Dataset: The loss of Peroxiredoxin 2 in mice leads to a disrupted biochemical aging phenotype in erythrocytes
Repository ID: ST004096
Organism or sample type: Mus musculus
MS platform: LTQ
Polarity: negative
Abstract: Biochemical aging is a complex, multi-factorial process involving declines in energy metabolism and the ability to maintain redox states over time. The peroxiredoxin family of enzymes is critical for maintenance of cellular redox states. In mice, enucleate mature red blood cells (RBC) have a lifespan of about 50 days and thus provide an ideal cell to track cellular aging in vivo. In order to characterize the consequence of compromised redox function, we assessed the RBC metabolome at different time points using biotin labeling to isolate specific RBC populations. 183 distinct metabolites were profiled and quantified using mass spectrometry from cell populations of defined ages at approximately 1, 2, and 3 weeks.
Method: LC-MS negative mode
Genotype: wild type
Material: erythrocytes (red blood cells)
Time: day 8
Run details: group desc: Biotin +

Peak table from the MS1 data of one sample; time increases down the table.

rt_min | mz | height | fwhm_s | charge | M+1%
0.81 | 110.2 | 1.3e3 | 2 | - | -
0.82 | 273.8 | 9.6e3 | 2 | 1 | 28
0.82 | 230.0 | 7.8e3 | 3 | - | -
0.82 | 457.1 | 4.1e3 | 2 | - | -
0.82 | 243.2 | 3.7e3 | 3 | - | -
0.82 | 244.1 | 2.7e3 | 4 | - | -
0.83 | 311.9 | 6.4e3 | 3 | 1 | 28
0.83 | 327.7 | 4.4e3 | 1 | - | -
0.83 | 285.2 | 1.9e3 | 3 | - | -
0.83 | 351.1 | 1.7e3 | 4 | - | -
0.84 | 175.0 | 9.1e3 | 3 | - | -
0.84 | 267.1 | 2.5e3 | 4 | - | -
0.84 | 222.3 | 1.8e3 | 7 | - | -
0.86 | 194.2 | 1.5e3 | 16 | - | -
0.87 | 524.2 | 1.6e3 | 4 | - | -
0.87 | 305.3 | 1.4e3 | 2 | - | -
0.88 | 643.1 | 5.8e3 | 2 | 1 | 25
0.88 | 558.2 | 2.5e3 | 3 | - | -
0.88 | 645.1 | 2.3e3 | 2 | - | -
0.89 | 310.1 | 1.7e3 | 3 | - | -
0.89 | 111.2 | 1.5e3 | 3 | - | -
0.90 | 326.4 | 1.3e3 | 5 | - | -
0.90 | 300.8 | 1.9e3 | 5 | - | -
0.93 | 202.1 | 1.4e3 | 7 | - | -
0.95 | 263.8 | 1.2e4 | 2 | 1 | 20
0.95 | 248.0 | 2.4e3 | 2 | - | -
0.95 | 543.9 | 1.6e3 | 6 | 1 | 44
0.96 | 224.1 | 3.1e3 | 2 | - | -
0.96 | 263.0 | 1.8e3 | 6 | - | -
0.98 | 366.5 | 1.3e3 | 2 | - | -
0.99 | 267.1 | 1.5e3 | 11 | - | -
1.00 | 117.1 | 8.2e3 | 6 | - | -
1.00 | 189.0 | 5.3e3 | 5 | - | -
1.00 | 160.2 | 2.0e3 | 4 | - | -
1.02 | 246.0 | 1.5e3 | 6 | - | -
1.03 | 320.3 | 2.1e3 | 2 | - | -
1.04 | 144.3 | 3.2e3 | 12 | - | -
1.04 | 200.2 | 3.1e3 | 4 | - | -
1.05 | 224.1 | 2.4e3 | 3 | - | -
1.06 | 434.1 | 2.5e3 | 5 | - | -
